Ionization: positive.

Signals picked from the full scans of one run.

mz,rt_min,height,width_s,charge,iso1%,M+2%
114.969,9.51,1.1e1,8,-,-,-
139.991,9.52,2.4e1,3,-,-,-
140.998,9.53,7.0e0,5,-,-,-
101.077,9.54,4.1e0,4,-,-,-
169.982,9.55,1.8e1,7,-,-,-
112.958,9.56,1.8e1,6,-,-,-
282.908,9.57,4.1e0,3,-,-,-
101.507,9.58,5.8e0,5,-,-,-
100.956,9.58,5.1e0,4,-,-,-
130.015,9.59,7.1e0,3,-,-,-
149.954,9.60,6.7e0,4,-,-,-
180.990,9.60,4.1e0,5,-,-,-
241.888,9.61,2.5e1,5,-,-,-
101.070,9.61,9.7e0,3,-,-,-
110.522,9.62,6.1e0,3,-,-,-
112.960,9.64,1.9e1,6,-,-,-
117.938,9.64,8.3e0,4,-,-,-
182.187,9.65,4.1e0,5,-,-,-
171.994,9.66,2.2e1,4,-,-,-
112.515,9.67,1.1e1,7,-,-,-
129.954,9.67,5.1e0,3,-,-,-
111.982,9.68,2.6e1,8,-,-,-
143.966,9.68,2.3e1,8,-,-,-
201.011,9.68,8.1e0,5,-,-,-
187.959,9.68,6.1e0,3,-,-,-
153.975,9.70,1.0e1,3,-,-,-
199.993,9.70,8.1e0,10,-,-,-
102.512,9.70,3.0e0,4,-,-,-
115.966,9.71,2.2e1,15,-,-,-
144.982,9.72,7.1e0,4,-,-,-
149.021,9.72,4.1e0,5,-,-,-
169.980,9.73,2.1e1,4,-,-,-
101.972,9.73,3.0e0,3,-,-,-
101.070,9.74,7.8e0,5,-,-,-
117.934,9.74,5.1e0,4,-,-,-
139.991,9.75,3.1e1,9,-,-,-
147.965,9.75,8.1e0,7,-,-,-
153.984,9.76,6.1e0,3,-,-,-
184.988,9.77,2.2e1,4,-,-,-
100.009,9.77,8.1e0,3,-,-,-
110.019,9.78,3.6e1,30,-,-,-
158.005,9.78,1.5e1,18,-,-,-
111.985,9.78,2.3e1,5,-,-,-
126.964,9.78,7.1e0,4,-,-,-
127.963,9.78,5.1e0,4,-,-,-
102.129,9.78,3.5e0,5,-,-,-
187.959,9.80,6.1e0,5,-,-,-
113.011,9.81,1.0e1,4,-,-,-
110.518,9.82,4.1e0,8,-,-,-
213.890,9.82,4.1e0,6,-,-,-
117.970,9.83,8.0e0,4,-,-,-
100.013,9.83,9.1e0,2,-,-,-
159.962,9.84,2.0e1,7,-,-,-
130.011,9.84,1.0e1,4,-,-,-
141.002,9.84,9.1e0,4,-,-,-
201.016,9.84,6.1e0,4,-,-,-
146.972,9.85,5.1e0,5,-,-,-
140.961,9.86,5.1e0,2,-,-,-
112.516,9.87,8.1e0,5,-,-,-
114.019,9.87,4.1e0,7,-,-,-
142.992,9.88,8.1e0,4,-,-,-
109.527,9.88,4.1e0,4,-,-,-
143.961,9.89,2.5e1,19,-,-,-
243.884,9.89,1.2e1,6,-,-,-
147.966,9.89,4.7e0,3,-,-,-
151.982,9.89,3.0e0,3,-,-,-
112.966,9.90,2.6e1,3,-,-,-
171.993,9.90,1.2e1,13,-,-,-
100.011,9.90,7.1e0,4,-,-,-
139.022,9.91,2.0e0,6,-,-,-
139.993,9.92,2.6e1,4,-,-,-
140.995,9.92,1.4e1,2,-,-,-
125.975,9.92,8.1e0,3,-,-,-
113.018,9.93,1.2e1,3,-,-,-
153.013,9.93,4.1e0,4,-,-,-
119.086,9.93,2.0e0,3,-,-,-
184.985,9.94,2.5e1,7,-,-,-
259.903,9.94,5.1e0,5,-,-,-
637.676,9.94,2.0e0,5,-,-,-
112.519,9.94,8.8e0,5,-,-,-
101.011,9.94,6.1e0,7,-,-,-
241.886,9.95,2.5e1,7,-,-,-
112.516,9.95,1.1e1,6,-,-,-
121.961,9.95,2.0e0,3,-,-,-
100.508,9.96,2.3e1,4,-,-,-
183.078,9.96,9.1e0,7,-,-,-
112.967,9.97,1.2e1,4,-,-,-
159.964,9.98,1.2e1,13,-,-,-
142.964,9.98,9.1e0,2,-,-,-
147.960,9.99,6.1e0,5,-,-,-
140.998,10.00,1.2e1,6,-,-,-
112.521,10.00,1.0e1,4,-,-,-
111.986,10.01,2.1e1,4,-,-,-
130.009,10.01,6.1e0,5,-,-,-
415.199,10.02,2.0e1,4,-,-,-
158.009,10.02,1.8e1,4,-,-,-
114.968,10.03,8.1e0,12,-,-,-
126.959,10.03,5.1e0,8,-,-,-
102.122,10.05,4.1e0,5,-,-,-
391.780,10.05,3.0e0,3,-,-,-
113.517,10.05,3.0e0,5,-,-,-
102.508,10.05,2.0e0,6,-,-,-
241.890,10.06,2.1e1,4,-,-,-
145.937,10.06,1.4e1,7,-,-,-
113.017,10.06,1.2e1,9,-,-,-
115.968,10.07,1.7e1,6,-,-,-
109.020,10.07,7.1e0,2,-,-,-
102.138,10.07,5.1e0,3,-,-,-
110.017,10.08,3.0e1,7,-,-,-
100.509,10.08,3.0e1,27,-,-,-
100.013,10.09,9.1e0,4,-,-,-
110.520,10.10,5.1e0,9,-,-,-
167.985,10.10,4.1e0,3,-,-,-
156.965,10.11,6.9e0,4,-,-,-
114.015,10.11,4.8e0,3,-,-,-
391.780,10.11,3.0e0,2,-,-,-
110.525,10.11,5.1e0,6,-,-,-
115.968,10.12,1.9e1,7,-,-,-
209.189,10.12,4.1e0,4,-,-,-
201.006,10.13,6.1e0,5,-,-,-
223.996,10.13,4.1e0,3,-,-,-
573.237,10.14,3.0e0,5,-,-,-
112.959,10.15,1.4e1,4,-,-,-
700.378,10.16,8.1e0,4,-,-,-
101.509,10.16,5.1e0,3,-,-,-
114.012,10.16,4.1e0,6,-,-,-
100.956,10.16,5.1e0,4,-,-,-
135.121,10.17,7.1e0,3,-,-,-
111.111,10.17,3.0e0,4,-,-,-
659.366,10.18,2.4e1,7,-,-,-
730.283,10.18,2.3e1,9,1,74,-
184.980,10.18,1.7e1,4,-,-,-
367.150,10.18,1.6e1,2,-,-,-
258.893,10.18,1.3e1,3,-,-,-
236.942,10.18,7.1e0,2,-,-,-
102.035,10.18,3.0e0,7,-,-,-
112.519,10.19,1.7e1,5,-,-,-
256.915,10.19,7.1e0,4,-,-,-
102.093,10.19,3.0e0,7,-,-,-
366.141,10.20,1.1e1,5,-,-,-
282.911,10.20,6.1e0,5,-,-,-
368.149,10.21,1.0e1,7,-,-,-
335.262,10.21,9.1e0,5,-,-,-
109.021,10.21,4.1e0,6,-,-,-
114.017,10.21,4.1e0,5,-,-,-
112.963,10.22,1.2e1,5,-,-,-
144.983,10.22,6.1e0,4,-,-,-
113.017,10.23,9.0e0,2,-,-,-
569.237,10.23,5.1e0,6,-,-,-
376.321,10.23,3.0e0,3,-,-,-
694.417,10.24,1.4e1,5,-,-,-
130.012,10.24,7.2e0,7,-,-,-
110.516,10.25,6.2e0,10,-,-,-
112.961,10.26,1.3e1,2,-,-,-
135.122,10.26,8.4e0,4,-,-,-
730.295,10.27,2.1e1,3,-,-,-
102.010,10.27,5.1e0,4,-,-,-
116.971,10.27,3.0e0,6,-,-,-
109.104,10.27,3.0e0,3,-,-,-
367.152,10.27,1.7e1,4,-,-,-
243.885,10.27,1.1e1,4,-,-,-
126.952,10.27,5.1e0,6,-,-,-
100.014,10.28,7.0e0,5,-,-,-
126.962,10.28,6.1e0,13,-,-,-
279.242,10.28,5.1e0,5,-,-,-
731.282,10.29,1.1e1,7,-,-,-
112.521,10.29,9.1e0,4,-,-,-
111.521,10.30,2.4e1,31,-,-,-
140.992,10.30,1.5e1,6,-,-,-
153.987,10.30,1.0e1,5,-,-,-
158.006,10.31,1.2e1,8,-,-,-
111.114,10.31,4.1e0,8,-,-,-
125.967,10.32,5.1e0,6,-,-,-
140.958,10.32,1.2e1,5,-,-,-
381.260,10.32,6.1e0,3,-,-,-
245.883,10.32,5.1e0,5,-,-,-
661.369,10.32,2.0e0,4,-,-,-
242.884,10.33,5.1e0,6,-,-,-
178.988,10.33,3.0e0,3,-,-,-
112.515,10.34,1.2e1,4,-,-,-
117.934,10.35,9.9e0,4,-,-,-
101.013,10.35,4.3e0,6,-,-,-
139.987,10.36,3.0e1,6,-,-,-
191.174,10.37,4.1e0,4,-,-,-
163.989,10.37,4.1e0,6,-,-,-
114.972,10.38,1.2e1,6,-,-,-
115.964,10.38,1.9e1,4,-,-,-
659.375,10.39,1.4e1,7,-,-,-
267.176,10.39,2.0e0,4,-,-,-
139.469,10.39,2.0e0,5,-,-,-
184.988,10.40,2.7e1,12,-,-,-
111.522,10.40,2.2e1,4,-,-,-
157.999,10.40,1.3e1,4,-,-,-
169.974,10.41,1.1e1,4,-,-,-
130.012,10.41,8.1e0,5,-,-,-
171.995,10.42,1.3e1,4,-,-,-
677.368,10.42,1.3e1,4,-,-,-
100.012,10.42,9.1e0,11,-,-,-
367.151,10.43,3.6e1,6,-,-,-
335.262,10.44,3.0e1,11,-,-,-
103.075,10.44,2.0e0,6,-,-,-
184.991,10.45,2.1e1,4,-,-,-
114.967,10.45,1.0e1,3,-,-,-
151.097,10.45,2.0e0,5,-,-,-
335.257,10.47,2.7e1,8,-,-,-
154.992,10.47,2.2e1,7,-,-,-
571.249,10.47,1.2e1,2,-,-,-
125.963,10.47,4.1e0,4,-,-,-
241.892,10.48,2.1e1,6,-,-,-
102.095,10.48,5.1e0,5,-,-,-
137.969,10.48,4.1e0,7,-,-,-
101.073,10.49,1.0e1,5,-,-,-
201.011,10.49,6.1e0,3,-,-,-
635.229,10.49,2.0e0,4,-,-,-
695.411,10.49,2.0e1,8,-,-,-
158.004,10.49,1.0e1,6,-,-,-
143.958,10.50,1.8e1,3,-,-,-
498.313,10.51,1.0e1,7,-,-,-
728.295,10.51,7.1e0,4,-,-,-
109.100,10.54,3.0e0,4,-,-,-
100.509,10.54,3.0e1,11,-,-,-
236.954,10.54,7.1e0,5,-,-,-
185.978,10.54,4.1e0,3,-,-,-
109.523,10.54,3.0e0,7,-,-,-
165.987,10.55,1.0e1,7,-,-,-
112.961,10.56,1.2e1,9,-,-,-
114.015,10.56,2.0e0,3,-,-,-
114.967,10.57,1.0e1,3,-,-,-
110.518,10.57,8.1e0,5,-,-,-
731.280,10.58,2.1e1,4,-,-,-
286.626,10.58,8.1e0,5,-,-,-
208.953,10.58,5.1e0,3,-,-,-
408.795,10.58,3.0e0,3,-,-,-
215.887,10.58,3.0e0,4,-,-,-
254.915,10.58,2.0e0,3,-,-,-
282.908,10.59,9.0e0,5,-,-,-
187.959,10.59,4.1e0,3,-,-,-
102.087,10.59,3.0e0,6,-,-,-
492.269,10.60,1.2e1,6,-,-,-
169.978,10.61,1.5e1,11,-,-,-
143.963,10.62,2.1e1,6,-,-,-
113.016,10.62,1.3e1,16,-,-,-
143.065,10.62,2.0e0,4,-,-,-
102.129,10.63,4.1e0,7,-,-,-
258.885,10.64,1.2e1,4,-,-,-
102.087,10.64,3.0e0,6,-,-,-
520.273,10.65,2.9e1,6,-,-,-
140.997,10.65,1.2e1,4,-,-,-
101.505,10.65,6.5e0,5,-,-,-
101.079,10.65,5.3e0,3,-,-,-
113.519,10.65,3.0e0,5,-,-,-
730.288,10.66,3.2e1,10,-,-,-
115.966,10.66,2.7e1,20,-,-,-
154.998,10.66,1.6e1,3,-,-,-
109.097,10.66,3.0e0,3,-,-,-
184.989,10.67,3.1e1,9,-,-,-
128.951,10.67,2.6e1,4,-,-,-
109.514,10.67,6.1e0,5,-,-,-
130.972,10.68,3.3e1,7,-,-,-
368.151,10.68,1.1e1,4,-,-,-
144.994,10.68,3.0e0,4,-,-,-
188.972,10.68,2.0e0,4,-,-,-
114.015,10.69,4.8e0,3,-,-,-
170.979,10.69,3.0e0,4,-,-,-
116.978,10.70,3.0e0,5,-,-,-
159.969,10.71,1.3e1,9,-,-,-
145.929,10.71,7.4e0,5,-,-,-
100.510,10.72,3.6e1,20,-,-,-
110.520,10.72,5.1e0,7,-,-,-
143.961,10.73,2.1e1,8,-,-,-
477.295,10.73,1.2e1,4,-,-,-
112.518,10.74,1.5e1,26,-,-,-
201.012,10.74,1.2e1,6,-,-,-
147.953,10.74,5.1e0,5,-,-,-
617.333,10.74,3.0e0,4,-,-,-
367.146,10.75,1.5e1,5,-,-,-
102.092,10.75,9.1e0,3,-,-,-
649.186,10.75,4.1e0,4,-,-,-
112.960,10.76,1.5e1,5,-,-,-
245.870,10.76,7.1e0,3,-,-,-
128.955,10.77,3.5e1,8,-,-,-
731.303,10.77,1.2e1,4,-,-,-
159.960,10.77,8.1e0,4,-,-,-
199.178,10.77,3.0e0,6,-,-,-
368.147,10.78,9.1e0,5,-,-,-
242.886,10.78,7.1e0,4,-,-,-
112.083,10.78,4.1e0,3,-,-,-
331.123,10.79,4.1e0,2,-,-,-
733.283,10.80,5.1e0,5,-,-,-
333.136,10.80,3.0e0,5,-,-,-
102.029,10.82,5.1e0,5,-,-,-
110.019,10.83,3.5e1,22,-,-,-
519.327,10.84,3.2e1,4,-,-,-
477.283,10.84,1.1e1,3,-,-,-
126.957,10.84,7.3e0,3,-,-,-
147.962,10.84,4.1e0,7,-,-,-
112.959,10.85,1.3e1,8,-,-,-
186.002,10.85,5.1e0,4,-,-,-
115.965,10.87,2.1e1,15,-,-,-
242.882,10.87,7.1e0,5,-,-,-
143.958,10.90,2.1e1,7,-,-,-
128.953,10.91,3.5e1,22,-,-,-
113.519,10.92,3.0e0,3,-,-,-
101.005,10.92,3.0e0,4,-,-,-
101.074,10.93,7.1e0,5,-,-,-
519.331,10.93,2.7e1,4,-,-,-
112.519,10.93,1.5e1,13,-,-,-
111.980,10.94,1.4e1,7,-,-,-
213.885,10.94,7.1e0,4,-,-,-
117.971,10.94,4.1e0,4,-,-,-
114.971,10.95,6.1e0,5,-,-,-
204.968,10.95,5.1e0,5,-,-,-
102.136,10.95,4.1e0,3,-,-,-
140.994,10.96,1.5e1,4,-,-,-
138.978,10.96,6.1e0,5,-,-,-
158.005,10.97,1.3e1,11,-,-,-
153.979,10.97,7.4e0,4,-,-,-
160.991,10.97,3.0e0,4,-,-,-
153.127,10.97,3.0e0,6,-,-,-
113.515,10.97,2.0e0,7,-,-,-
110.944,10.97,2.0e0,5,-,-,-
114.969,10.99,1.1e1,4,-,-,-
138.975,10.99,5.1e0,6,-,-,-
140.998,11.00,1.1e1,5,-,-,-
143.964,11.01,2.6e1,8,-,-,-
111.984,11.01,1.5e1,4,-,-,-
169.981,11.01,1.2e1,6,-,-,-
274.855,11.02,6.3e0,4,-,-,-
188.984,11.02,4.1e0,4,-,-,-
178.984,11.02,3.0e0,5,-,-,-
159.971,11.04,1.1e1,8,-,-,-
101.070,11.04,7.1e0,6,-,-,-
472.847,11.04,2.0e0,4,-,-,-
110.524,11.04,4.5e0,5,-,-,-
391.304,11.05,3.0e0,7,-,-,-
241.888,11.08,2.5e1,10,-,-,-
479.305,11.08,2.3e1,6,-,-,-
243.893,11.08,1.0e1,6,-,-,-
112.114,11.08,6.1e0,4,-,-,-
505.268,11.09,1.2e1,4,-,-,-
112.962,11.09,1.4e1,7,-,-,-
102.090,11.09,4.1e0,8,-,-,-
559.177,11.09,4.1e0,5,-,-,-
202.957,11.09,3.0e0,4,-,-,-
114.018,11.10,7.1e0,5,-,-,-
128.033,11.10,3.0e0,4,-,-,-
112.521,11.11,2.0e1,4,-,-,-
156.994,11.11,1.0e1,7,-,-,-
240.102,11.12,7.1e0,7,-,-,-
111.662,11.12,4.1e0,4,-,-,-
154.987,11.13,2.1e1,6,-,-,-
635.203,11.13,1.9e1,5,-,-,-
145.932,11.13,1.0e1,5,-,-,-
595.260,11.13,3.0e0,2,-,-,-
225.899,11.13,3.0e0,3,-,-,-
115.969,11.14,2.6e1,7,-,-,-
165.986,11.14,1.6e1,6,-,-,-
154.994,11.15,1.8e1,10,-,-,-
102.029,11.15,8.1e0,5,-,-,-
113.020,11.15,1.4e1,4,-,-,-
143.960,11.16,2.9e1,11,-,-,-
101.072,11.16,1.5e1,4,-,-,-
577.297,11.16,1.0e1,4,-,-,-
149.025,11.16,6.1e0,4,-,-,-
101.011,11.16,4.1e0,8,-,-,-
100.013,11.17,1.0e1,4,-,-,-
127.964,11.17,3.0e0,3,-,-,-
452.241,11.18,8.1e0,8,-,-,-
284.918,11.18,7.1e0,5,-,-,-
145.958,11.19,8.8e0,3,-,-,-
112.144,11.19,3.0e0,4,-,-,-
158.000,11.20,1.2e1,6,-,-,-
366.373,11.20,5.3e0,4,-,-,-
338.262,11.20,3.0e0,6,-,-,-
561.277,11.21,6.1e0,3,-,-,-
153.976,11.21,6.1e0,5,-,-,-
113.518,11.21,3.0e0,7,-,-,-
111.524,11.22,2.0e1,6,-,-,-
158.006,11.22,1.4e1,8,-,-,-
258.883,11.22,1.0e1,3,-,-,-
159.973,11.22,7.8e0,5,-,-,-
223.987,11.22,6.1e0,6,-,-,-
110.521,11.23,8.1e0,8,-,-,-
112.954,11.23,5.1e0,5,-,-,-
139.992,11.25,3.6e1,6,-,-,-
140.953,11.25,8.1e0,6,-,-,-
128.030,11.25,4.1e0,4,-,-,-
315.187,11.25,4.1e0,3,-,-,-
130.005,11.26,1.0e1,7,-,-,-
149.951,11.26,5.1e0,6,-,-,-
113.017,11.26,2.2e1,32,-,-,-
241.884,11.26,2.0e1,7,-,-,-
144.984,11.26,1.2e1,3,-,-,-
101.013,11.26,6.1e0,7,-,-,-
112.518,11.27,1.8e1,20,-,-,-
169.978,11.27,1.3e1,4,-,-,-
633.187,11.27,9.1e0,4,-,-,-
559.166,11.27,8.1e0,4,-,-,-
179.002,11.27,5.1e0,5,-,-,-
109.523,11.27,4.1e0,7,-,-,-
